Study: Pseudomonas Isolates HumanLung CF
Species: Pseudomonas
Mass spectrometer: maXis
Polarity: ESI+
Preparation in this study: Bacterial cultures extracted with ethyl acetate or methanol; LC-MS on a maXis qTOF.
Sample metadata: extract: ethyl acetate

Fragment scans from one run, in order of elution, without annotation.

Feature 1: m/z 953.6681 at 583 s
953.673 100
949.719 12
950.725 6
948.722 5
177.108 3
175.102 3
951.740 3
950.789 3
283.256 2
133.086 2
398.293 2
853.953 2
941.874 2
455.234 2
732.524 2
947.543 2
134.089 2
619.590 2
457.330 2
465.222 2
951.872 2
576.406 2

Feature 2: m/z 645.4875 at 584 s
645.489 100
489.336 6
642.426 5
576.384 4
577.414 3
305.983 3
576.868 3
585.248 3
554.374 3
310.192 3
488.196 3
488.331 3
476.708 3
423.178 3
482.206 3
505.797 3
502.447 3
634.321 3
642.346 3
488.835 3
506.281 3
573.386 3

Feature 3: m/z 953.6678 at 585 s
953.673 100
949.724 6
948.719 6
950.748 5
950.646 4
951.722 2
555.386 2
283.259 2
457.219 2
570.697 2
595.302 2
676.513 2
162.123 2
68.889 2
661.864 2
949.642 2
498.232 2
751.820 2
258.976 2
721.333 2
314.256 2
361.217 2

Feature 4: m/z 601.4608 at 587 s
601.464 100
598.389 10
465.204 9
260.160 8
599.317 8
67.979 8
598.866 7
282.105 7
254.091 6
532.349 6
598.903 6
479.291 6
451.345 6
345.325 5
284.100 5
330.248 5
433.178 5
530.354 5
461.410 5
533.355 5
309.123 5
303.122 5

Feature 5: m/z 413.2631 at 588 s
413.267 100
301.138 11
189.013 7
153.936 6
143.094 5
242.092 5
193.767 5
293.091 5
341.225 5
286.146 5
218.015 4
208.052 4
231.097 4
281.911 4
347.176 4
292.159 4
369.294 4
396.377 4
224.106 4
228.193 4
256.173 4
185.106 4

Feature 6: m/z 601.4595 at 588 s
601.465 100
532.352 6
488.535 5
552.871 4
598.642 4
572.876 4
475.227 4
297.094 3
376.324 3
529.365 3
598.476 3
188.868 3
257.103 3
260.163 3
295.190 3
598.895 3
414.282 3
598.592 3
509.257 3
416.248 3
477.294 3
205.109 3

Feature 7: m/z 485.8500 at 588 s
477.340 100
177.112 90
483.370 66
477.845 65
351.196 63
483.304 53
351.711 45
483.257 45
133.085 41
484.275 39
178.116 28
175.096 27
352.710 27
200.125 26
314.744 26
325.274 25
388.847 25
188.106 25
222.082 25
247.719 25
484.209 25
166.090 24

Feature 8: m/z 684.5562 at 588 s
684.561 100
532.354 90
667.531 62
680.432 36
532.859 35
668.531 27
681.424 27
300.112 22
347.211 20
539.239 19
297.087 18
682.434 18
319.131 17
580.401 17
520.885 17
119.105 17
350.170 17
533.351 17
239.126 16
352.202 16
425.210 16
673.462 16

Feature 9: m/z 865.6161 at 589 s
865.621 100
862.670 3
177.113 2
861.676 2
329.241 2
133.086 2
863.606 2
453.288 1
525.385 1
482.333 1
843.918 1
417.776 1
235.210 1
863.695 1
422.155 1
422.250 1
524.346 1
819.264 1
850.631 1
226.214 1
522.598 1
775.407 1

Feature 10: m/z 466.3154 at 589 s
466.316 100
329.188 12
463.294 9
459.276 7
315.152 7
464.314 7
455.838 6
463.785 6
350.062 6
433.307 5
221.146 5
311.145 5
340.711 5
257.113 5
139.998 5
199.141 5
400.898 5
443.312 5
382.214 5
145.136 4
379.182 4
412.219 4

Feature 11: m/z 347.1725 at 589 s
347.176 100
246.101 34
209.107 25
339.159 24
338.665 23
279.132 16
183.095 14
273.898 13
234.110 12
247.104 12
244.081 12
312.139 12
248.110 12
340.159 12
252.151 11
313.262 11
217.091 10
217.123 10
270.115 10
339.672 10
201.103 10
226.139 10

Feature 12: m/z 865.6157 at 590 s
865.621 100
861.664 7
862.673 4
860.664 2
862.789 2
844.632 2
526.392 2
660.437 1
812.773 1
147.889 1
259.098 1
476.356 1
844.722 1
456.683 1
467.168 1
476.443 1
845.646 1
533.356 1
338.339 1
528.487 1
543.346 1
701.481 1

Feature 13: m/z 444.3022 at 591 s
444.305 100
441.797 16
441.762 12
146.097 9
442.308 9
377.155 9
408.785 9
433.313 9
155.098 8
170.192 8
319.658 8
254.139 8
353.245 7
434.807 7
316.160 7
44.965 7
293.170 7
178.111 7
438.233 7
441.293 7
177.111 7
214.175 7

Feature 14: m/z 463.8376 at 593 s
144.076 100
456.829 85
456.336 77
461.351 74
455.834 73
455.334 69
461.242 56
437.231 54
359.205 50
461.298 49
311.893 46
314.739 46
199.124 43
419.215 43
307.171 41
329.184 41
445.838 41
234.128 40
156.101 38
161.054 38
444.830 38
177.116 37

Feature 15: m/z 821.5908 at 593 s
821.596 100
817.638 5
818.648 2
815.409 2
414.274 2
360.320 2
804.225 2
513.956 2
177.122 2
310.198 1
586.452 1
810.098 1
129.057 1
307.224 1
699.954 1
666.305 1
710.463 1
762.034 1
787.548 1
378.322 1
275.960 1
430.371 1

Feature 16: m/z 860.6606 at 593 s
860.666 100
843.639 36
133.088 23
525.385 16
844.643 15
504.429 14
526.280 14
566.224 14
777.571 13
727.460 13
226.954 12
596.974 12
857.544 12
677.926 12
180.092 12
330.249 12
419.739 12
545.560 12
523.594 12
641.487 12
480.187 11
217.102 11

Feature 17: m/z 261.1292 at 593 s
261.130 100
175.063 11
259.116 6
192.065 5
164.091 5
189.846 4
143.916 4
147.060 4
115.009 4
141.921 4
196.020 4
85.011 4
232.063 4
176.071 3
236.121 3
259.074 3
146.092 3
152.063 3
232.087 3
130.067 3
188.169 3
190.085 3

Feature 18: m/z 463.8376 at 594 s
461.299 100
329.188 87
177.112 65
455.324 51
188.106 43
276.152 42
270.089 40
435.222 37
428.236 36
358.779 36
456.330 36
390.222 35
453.339 34
97.102 34
152.002 34
221.131 34
372.328 34
455.832 34
117.090 33
329.682 33
371.109 33
419.372 33

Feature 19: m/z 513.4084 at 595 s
513.411 100
510.843 15
511.345 12
510.346 11
351.203 8
467.345 7
177.114 7
210.121 7
133.086 7
167.035 7
289.089 6
209.101 6
495.261 6
127.073 6
154.972 6
313.188 6
507.342 6
347.180 6
422.249 6
472.201 6
214.146 6
226.950 5

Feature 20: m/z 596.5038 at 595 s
596.505 100
579.481 49
177.112 45
327.208 36
170.091 23
247.108 23
259.941 23
513.238 22
186.087 21
323.057 20
592.897 20
238.100 20
580.489 20
333.122 17
445.817 17
464.150 17
255.247 16
329.313 16
245.082 16
594.473 16
141.161 16
261.155 16

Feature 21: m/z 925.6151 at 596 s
925.620 100
922.005 92
923.367 67
661.257 33
923.012 23
908.341 20
909.343 20
662.266 20
923.640 18
789.981 17
226.952 16
910.349 14
924.016 13
265.961 12
677.982 12
398.344 12
824.689 11
876.732 11
141.073 11
269.951 10
318.314 10
921.381 10

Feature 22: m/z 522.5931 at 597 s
522.599 100
488.328 39
488.836 17
519.344 15
431.354 10
503.423 10
130.058 10
249.780 10
135.008 10
145.045 9
455.752 9
195.068 9
311.194 9
388.838 9
351.202 9
452.784 9
353.241 9
242.284 8
459.818 8
504.308 8
507.525 8
334.147 8

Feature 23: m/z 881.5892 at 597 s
881.596 100
879.604 16
184.073 13
746.880 12
217.096 11
394.478 11
660.953 11
877.736 11
270.976 10
277.207 10
327.932 10
625.094 10
247.096 10
400.890 10
608.874 10
338.976 10
341.880 10
266.153 10
488.293 10
491.420 10
483.290 9
128.955 9

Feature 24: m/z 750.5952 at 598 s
413.264 100
709.378 69
710.387 32
711.375 30
414.270 29
301.139 19
226.953 10
712.392 9
415.267 9
693.355 6
171.005 6
273.191 5
240.189 5
709.720 5
413.654 5
713.394 5
186.122 5
247.196 5
172.129 4
330.010 4
163.994 4
253.175 4

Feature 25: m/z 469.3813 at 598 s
466.319 100
466.820 81
467.321 33
469.386 32
467.822 19
289.705 6
349.162 5
224.088 5
224.884 5
260.869 4
443.379 4
467.177 4
157.087 4
262.951 4
465.076 4
331.008 4
466.922 4
210.061 4
226.945 4
246.105 4
426.175 4
200.952 4

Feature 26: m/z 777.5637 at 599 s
777.568 100
441.297 3
774.618 2
773.613 2
270.980 2
760.569 2
413.262 2
775.489 2
442.299 2
280.937 1
456.205 1
756.592 1
377.228 1
775.627 1
117.092 1
159.131 1
376.004 1
382.334 1
273.694 1
730.016 1
672.657 1
503.298 1

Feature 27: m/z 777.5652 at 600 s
777.568 100
773.612 3
774.617 3
441.296 3
413.265 2
442.300 2
360.329 2
443.241 2
707.453 1
385.187 1
456.198 1
177.108 1
226.949 1
143.065 1
251.188 1
270.972 1
134.091 1
584.280 1
640.197 1
698.685 1
393.132 1
444.307 1

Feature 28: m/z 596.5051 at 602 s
596.508 100
580.481 94
579.479 91
270.968 48
221.132 47
594.422 47
349.002 44
226.946 43
324.012 43
260.169 42
262.156 42
298.116 42
262.256 41
341.347 41
503.303 41
524.843 41
177.108 40
281.781 40
502.446 40
135.014 39
479.248 39
483.368 39

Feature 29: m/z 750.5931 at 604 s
413.265 100
709.380 48
414.268 26
711.378 24
710.380 18
712.384 8
301.141 7
415.274 6
693.349 6
284.701 3
302.142 3
360.327 3
683.447 3
747.543 3
375.765 3
695.346 3
311.265 3
413.762 3
712.506 3
393.290 3
315.290 2
529.590 2

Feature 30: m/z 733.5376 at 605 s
733.543 100
393.297 8
395.308 4
394.300 3
430.906 2
729.583 2
730.605 2
349.196 2
396.319 2
730.414 1
728.755 1
731.418 1
187.147 1
391.871 1
350.212 1
329.241 1
399.044 1
400.281 1
729.462 1
293.991 1
184.068 1
226.952 1
